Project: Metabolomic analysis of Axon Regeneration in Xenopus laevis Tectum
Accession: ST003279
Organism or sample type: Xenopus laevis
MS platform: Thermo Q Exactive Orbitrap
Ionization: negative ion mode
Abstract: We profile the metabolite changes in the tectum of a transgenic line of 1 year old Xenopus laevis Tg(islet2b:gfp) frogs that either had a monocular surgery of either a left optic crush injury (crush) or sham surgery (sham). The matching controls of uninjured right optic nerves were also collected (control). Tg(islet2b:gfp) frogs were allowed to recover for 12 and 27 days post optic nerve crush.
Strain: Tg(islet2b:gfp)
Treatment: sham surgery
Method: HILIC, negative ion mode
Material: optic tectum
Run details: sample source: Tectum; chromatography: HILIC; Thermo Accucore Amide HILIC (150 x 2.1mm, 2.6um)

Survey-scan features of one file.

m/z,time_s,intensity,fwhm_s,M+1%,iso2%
138.859,681,3.2e4,4,-,-
186.103,682,3.0e5,41,-,-
135.970,682,1.9e5,17,-,-
236.096,682,4.2e4,37,-,-
134.894,683,7.0e5,5,-,-
189.931,683,1.2e5,46,-,-
176.825,685,4.2e4,6,-,-
82.953,686,7.1e5,9,-,-
101.023,686,6.7e4,5,-,-
135.075,687,3.0e5,9,-,-
257.819,687,1.6e5,5,-,-
255.822,687,1.4e5,5,-,-
140.912,687,1.0e5,17,-,-
197.808,687,9.7e4,7,-,-
195.810,687,7.4e4,6,-,-
162.842,687,4.6e4,6,-,-
167.836,688,2.7e5,5,-,-
169.833,688,2.1e5,12,-,-
135.894,689,1.5e5,5,-,-
172.083,689,8.3e4,17,-,-
156.056,689,4.3e4,27,-,-
287.912,689,3.4e4,13,-,-
210.931,691,3.9e5,20,-,-
159.844,691,3.1e5,6,-,-
286.912,691,2.4e5,18,-,-
132.922,691,1.4e5,6,-,-
209.934,691,1.2e5,19,12,30
288.909,691,1.0e5,16,-,-
143.107,691,9.9e4,38,13,-
132.899,691,7.5e4,5,-,-
142.928,691,7.5e4,5,-,-
232.925,691,4.6e4,16,-,-
142.982,691,3.4e4,51,-,-
189.931,692,1.3e5,10,-,-
272.884,692,5.5e4,18,-,-
105.959,693,6.8e5,15,-,-
92.006,693,4.6e5,4,-,-
194.905,693,3.7e5,17,-,-
135.894,693,3.3e5,6,-,-
174.828,693,2.9e5,14,-,-
145.923,693,2.5e5,8,-,-
135.970,693,2.3e5,7,-,-
116.920,693,2.3e5,9,7,-
188.897,693,2.0e5,9,-,-
174.827,693,1.9e5,12,15,48
99.925,693,1.6e5,14,-,-
235.954,693,1.3e5,19,-,-
113.925,693,1.1e5,7,-,-
192.856,693,8.1e4,16,-,-
155.873,693,7.9e4,7,-,-
117.918,693,6.8e4,7,-,-
183.920,693,5.6e4,4,-,-
250.112,693,5.2e4,4,-,-
84.950,694,2.9e5,13,-,-
167.834,694,2.6e5,15,-,-
229.875,694,5.1e4,24,-,-
313.931,694,3.3e4,9,-,-
161.841,695,5.6e5,14,-,-
186.864,695,1.9e5,13,-,-
190.859,695,9.6e4,15,-,-
334.897,695,5.9e4,17,-,-
102.956,696,1.0e5,10,-,-
134.865,697,7.1e5,4,-,-
136.862,697,5.3e5,4,-,-
119.034,697,4.0e5,19,-,-
167.931,697,3.9e5,28,-,-
105.959,697,3.7e5,15,-,-
217.003,697,2.1e5,10,-,-
136.861,697,1.9e5,4,-,-
140.912,697,1.4e5,22,-,-
217.963,697,1.4e5,19,-,-
218.960,697,1.4e5,7,-,-
187.009,697,1.1e5,10,-,-
141.016,697,1.0e5,19,-,-
220.960,697,1.0e5,32,-,-
138.859,697,8.3e4,5,-,-
215.033,697,7.2e4,7,-,-
234.976,697,4.4e4,10,-,-
188.897,698,2.0e5,7,-,-
221.958,698,5.6e4,71,-,-
121.028,699,4.2e5,48,-,-
129.055,699,1.8e5,8,-,-
80.974,699,1.2e5,19,-,-
105.045,699,1.1e5,40,-,-
188.861,699,9.3e4,10,-,-
137.091,699,5.1e4,9,-,-
291.858,699,4.4e4,17,-,-
138.066,700,6.0e4,4,-,-
82.952,700,3.9e4,6,-,-
164.835,701,6.9e5,4,-,-
136.862,701,6.8e5,4,-,-
155.873,701,2.1e5,7,-,-
136.861,701,2.0e5,4,-,-
158.846,701,1.5e5,4,-,-
166.833,701,8.1e4,5,-,-
187.861,701,6.6e4,7,-,-
222.955,701,3.6e4,89,-,-
214.135,702,5.8e5,17,-,-
333.800,702,3.2e5,16,12,100
337.794,702,1.1e5,18,14,16
299.820,702,1.0e5,10,-,-
317.831,702,7.8e4,25,-,-
84.950,703,5.0e5,8,-,-
256.920,703,2.8e5,29,-,-
164.839,703,2.0e5,5,-,-
297.823,703,1.5e5,12,-,-
258.917,703,1.1e5,30,-,-
215.877,703,9.5e4,9,-,-
157.862,703,8.9e4,10,-,-
221.842,703,8.9e4,6,-,-
169.863,703,6.1e4,20,-,-
156.865,703,5.9e4,10,-,-
166.836,703,5.6e4,20,-,-
171.860,703,4.6e4,19,-,-
299.866,703,3.9e4,30,-,-
177.902,703,3.3e4,32,-,-
135.894,704,4.9e5,8,-,-
132.899,704,2.4e5,4,-,-
132.923,704,2.1e5,6,-,-
137.891,704,1.7e5,10,-,-
286.081,704,1.5e5,4,-,-
80.974,704,1.1e5,6,-,-
105.045,704,9.2e4,5,-,-
156.056,704,8.6e4,5,-,-
138.889,704,4.2e4,6,-,-
216.854,704,3.9e4,21,-,-
307.990,704,3.6e4,7,-,-
93.008,705,7.3e4,15,-,-
193.815,706,3.6e5,8,-,-
253.827,706,2.5e5,23,-,-
261.814,706,1.7e5,23,-,-
219.845,706,1.6e5,9,-,-
221.842,706,1.1e5,9,-,-
315.834,706,1.1e5,23,-,-
297.869,706,4.5e4,18,-,-
214.880,706,4.0e4,17,-,-
155.865,707,5.3e5,8,-,-
256.822,707,2.8e5,15,19,78
213.880,707,2.7e5,13,-,-
116.920,707,2.2e5,9,7,17
99.925,707,1.8e5,10,-,-
164.839,707,1.8e5,16,-,-
196.811,707,1.4e5,8,-,-
154.868,707,8.7e4,10,-,-
166.834,707,8.1e4,21,-,-
191.858,707,5.8e4,14,-,-
150.889,707,4.2e4,15,-,-
151.873,707,4.1e4,14,-,-
232.854,707,3.3e4,19,-,-
91.004,708,2.0e5,8,-,-
80.974,708,1.6e5,16,-,-
132.923,708,1.5e5,3,-,-
132.899,708,1.5e5,6,-,-
162.982,708,5.6e4,13,-,-
91.012,708,3.2e4,8,-,-
135.075,709,2.1e5,7,-,-
129.055,709,1.3e5,16,-,-
102.956,709,1.3e5,10,-,-
105.045,709,9.5e4,7,-,-
196.901,709,3.3e4,9,-,-
159.844,710,6.3e5,38,-,-
172.830,710,4.6e5,10,-,-
135.970,710,1.9e5,14,-,-
190.928,710,1.4e5,8,-,-
192.856,710,7.3e4,4,-,-
146.960,710,4.4e4,12,-,-
169.833,711,7.1e5,24,-,-
189.931,711,1.8e5,24,-,-
158.978,711,1.2e5,23,-,-
134.895,711,1.1e5,7,-,-
146.938,711,9.6e4,21,-,-
193.926,711,5.2e4,19,-,-
242.944,711,4.4e4,21,-,-
249.942,711,3.6e4,20,-,-
215.033,711,3.5e4,7,-,-
83.024,713,4.5e5,4,-,-
219.845,713,1.6e5,7,-,-
130.956,713,1.6e5,13,-,-
135.075,714,2.3e5,8,-,-
156.056,714,1.0e5,4,-,-
168.836,715,5.6e5,10,-,-
155.873,715,4.1e5,7,-,-
167.931,715,3.5e5,13,-,-
174.828,715,2.0e5,10,-,-
172.831,715,1.8e5,9,-,-
138.859,715,1.8e5,10,-,-
146.965,715,1.8e5,12,-,-
142.982,715,3.8e4,12,-,-
174.827,716,1.1e5,15,-,-
192.964,716,4.8e4,30,-,-
192.856,716,4.6e4,8,-,-
173.831,716,4.5e4,13,-,-
171.834,716,3.7e4,30,-,-
188.897,717,4.3e5,22,-,-
190.894,717,2.4e5,15,-,-
135.894,717,1.9e5,5,-,-
140.912,717,1.4e5,9,-,-
84.950,718,6.2e5,26,-,-
143.107,718,1.2e5,26,-,-
162.835,718,3.8e4,4,-,-
286.081,719,4.3e5,5,13,-
178.977,719,9.7e4,6,-,-
162.982,719,9.5e4,5,-,-
68.994,719,5.7e4,6,-,-
244.986,719,4.6e4,5,-,-
114.989,719,3.3e4,30,-,-
106.040,720,6.2e5,8,-,-
169.833,720,5.1e5,7,-,-
193.815,720,3.9e5,13,-,-
130.956,720,1.9e5,10,-,-
102.956,720,1.6e5,10,-,-
91.011,720,3.6e4,10,-,-
156.056,721,1.3e5,8,-,-
155.873,722,6.5e5,10,-,-
136.861,722,5.0e5,4,-,-
105.959,722,4.4e5,10,-,-
135.970,722,2.2e5,24,-,-
157.871,722,1.8e5,3,-,-
174.828,722,1.6e5,9,-,-
157.870,722,1.5e5,13,-,-
172.831,722,1.5e5,13,-,-
236.087,722,6.9e4,28,-,-
208.940,722,5.4e4,23,-,-
204.944,723,3.3e5,21,5,-
190.928,723,1.5e5,9,-,-
169.928,723,1.4e5,20,-,-
128.959,723,1.2e5,14,-,-
222.955,723,5.7e4,30,-,-
141.985,723,5.6e4,110,-,-
221.958,723,5.2e4,13,-,-
163.952,723,4.6e4,12,-,-
170.870,723,3.7e4,25,-,-
142.982,724,3.5e4,9,-,-
102.956,725,1.8e5,5,-,-
157.872,725,1.6e5,4,-,-
172.079,725,5.5e4,24,-,-
191.855,725,5.1e4,22,-,-
166.924,725,4.9e4,22,-,-
162.835,725,4.7e4,23,-,-
189.858,726,3.2e5,16,-,-
180.973,726,3.3e4,45,-,-
166.833,727,2.6e5,13,-,-
170.072,727,8.0e4,27,-,-
197.802,727,3.7e4,9,-,-
196.842,727,3.5e4,35,-,-
158.846,728,5.6e5,13,-,-
157.872,728,2.4e5,5,-,-
178.815,728,1.2e5,21,-,-
159.869,728,1.1e5,18,-,-
254.927,728,4.4e4,10,-,-
126.904,728,4.2e4,91,-,-
240.911,728,3.2e4,37,-,-
83.024,729,4.7e5,8,-,-
130.956,729,1.7e5,6,-,-
140.912,729,1.6e5,10,-,-
106.040,730,6.4e5,3,-,-
105.045,730,1.4e5,13,-,-
173.085,731,5.3e5,37,-,-
174.094,731,2.8e5,30,-,-
156.056,731,1.8e5,13,-,-
176.817,731,9.8e4,23,-,-
192.891,731,6.5e4,8,-,-
209.834,731,4.2e4,34,-,-
141.867,731,4.2e4,21,-,-
116.927,732,7.0e5,9,-,-
188.897,732,6.9e5,6,-,-
136.891,732,4.9e5,7,-,-
190.894,732,4.7e5,6,-,-
135.894,732,1.6e5,8,-,-
166.915,732,1.2e5,10,-,-
99.925,732,1.2e5,29,-,-
168.912,732,7.5e4,12,-,-
132.953,732,6.1e4,7,-,-
230.007,732,5.9e4,5,-,-
169.863,732,4.2e4,6,-,-
329.153,732,3.7e4,13,-,-
286.081,733,5.0e5,7,15,-
162.982,733,1.4e5,5,-,-
178.977,733,1.2e5,5,-,-
164.839,733,1.1e5,6,-,-
352.073,733,8.7e4,5,-,-
68.994,733,6.1e4,9,-,-
172.110,733,4.9e4,25,-,-
91.011,733,3.7e4,14,-,-
148.950,733,3.7e4,24,-,-
187.861,734,6.5e5,4,-,-
172.090,734,3.3e5,19,-,-
333.800,734,1.3e5,9,-,-
162.841,734,9.6e4,9,-,-
224.803,734,5.2e4,31,-,-
185.865,734,4.5e4,17,-,-
172.097,734,4.3e4,12,-,-
143.864,734,3.4e4,24,-,-
132.869,734,3.3e4,10,-,-
164.836,736,5.2e5,5,-,-
193.815,736,3.8e5,7,-,-
172.084,736,3.2e5,19,-,-
172.110,736,5.7e4,16,-,-
115.920,737,7.4e5,4,-,-
80.974,737,2.1e5,18,-,-
134.035,738,1.0e5,15,-,-
107.024,738,8.5e4,15,-,-
108.019,738,8.3e4,9,-,-
122.035,738,7.6e4,14,-,-
132.056,738,7.5e4,13,-,-
148.051,738,6.2e4,7,-,-
164.046,738,5.6e4,12,-,-
145.051,738,5.3e4,17,-,-
107.035,738,4.7e4,20,-,-
124.051,738,4.6e4,13,-,-
134.071,738,4.4e4,23,-,-
150.030,738,3.9e4,10,-,-
138.030,738,3.4e4,16,-,-
130.040,738,3.4e4,13,-,-
129.975,738,3.3e4,40,-,-
155.873,739,6.2e5,4,-,-
159.844,739,6.0e5,8,-,-
163.840,739,3.6e5,4,-,-
203.947,739,3.5e5,18,-,-
168.836,739,2.8e5,4,-,-
218.960,739,2.1e5,7,-,-
172.994,739,1.7e5,7,-,-
217.003,739,1.7e5,4,-,-
220.960,739,1.4e5,18,-,-
157.870,739,1.3e5,4,-,-
205.839,739,1.2e5,4,-,-
207.837,739,1.1e5,5,-,-
187.009,739,1.1e5,7,-,-
206.944,739,1.1e5,41,-,-
159.957,739,1.1e5,18,-,-
256.960,739,6.2e4,16,-,-
270.975,739,5.3e4,29,-,-
232.975,739,4.7e4,21,-,-
174.969,739,3.9e4,43,-,-
113.980,739,3.6e4,23,-,-
254.125,739,3.4e4,44,-,-
173.973,739,3.3e4,28,-,-
335.797,740,1.3e5,22,-,-
110.035,740,4.0e4,26,-,-
123.019,740,3.5e4,17,-,-
83.024,741,5.2e5,9,-,-
136.891,741,2.4e5,7,-,-
143.107,741,1.8e5,6,-,-
91.998,741,1.1e5,15,-,-
130.956,742,2.3e5,13,-,-
140.912,742,2.2e5,19,-,-
150.941,743,3.8e4,41,-,-
160.843,744,1.5e5,7,-,-
219.845,744,1.5e5,16,-,-
221.842,744,1.1e5,16,-,-
104.953,744,8.9e4,47,-,-
170.910,744,3.3e4,13,-,-
116.003,745,1.1e5,6,-,-
162.982,745,8.7e4,8,-,-
118.000,745,8.3e4,8,-,-
125.035,745,7.5e4,16,-,-
138.066,745,6.6e4,7,-,-
172.084,747,3.2e5,18,-,-
102.956,747,2.3e5,24,-,-
164.839,747,2.0e5,14,-,-
178.942,747,1.8e5,24,-,-
194.915,747,4.1e4,26,-,-
193.815,748,5.5e5,10,-,-
136.862,748,4.1e5,10,-,-
253.827,748,2.3e5,9,-,-
135.075,748,2.2e5,15,-,-
258.819,748,2.1e5,9,-,-
135.970,748,1.5e5,9,-,-
141.016,748,1.5e5,8,-,-
219.845,748,1.3e5,3,-,-
221.842,748,1.0e5,4,-,-
180.939,748,7.7e4,18,-,-
260.816,748,6.8e4,13,-,-
191.858,748,6.4e4,14,-,-
170.910,748,4.6e4,13,-,-
164.836,749,5.4e5,4,-,-
197.803,749,7.5e4,14,-,-
115.920,750,7.0e5,5,-,-
130.956,750,2.7e5,9,-,-
106.040,751,6.1e5,6,-,-
143.107,751,2.1e5,15,-,-
116.003,751,1.2e5,6,-,-
132.953,751,1.1e5,20,-,-
118.000,751,8.6e4,6,-,-
82.971,752,1.3e5,19,-,-
162.982,752,8.7e4,5,-,-
134.864,753,7.3e5,4,-,-
134.865,753,4.6e5,4,-,-
136.862,753,3.6e5,4,-,-
174.955,753,3.5e5,4,-,-
156.056,753,2.0e5,5,-,-
155.873,753,1.8e5,4,-,-
161.841,754,6.6e5,8,-,-
159.844,754,6.1e5,5,-,-
198.808,754,3.9e5,5,-,-
253.827,754,2.3e5,4,-,-
105.959,754,2.3e5,6,-,-
261.814,754,1.4e5,4,-,-
197.803,754,1.0e5,8,-,-
260.816,754,8.3e4,13,-,-
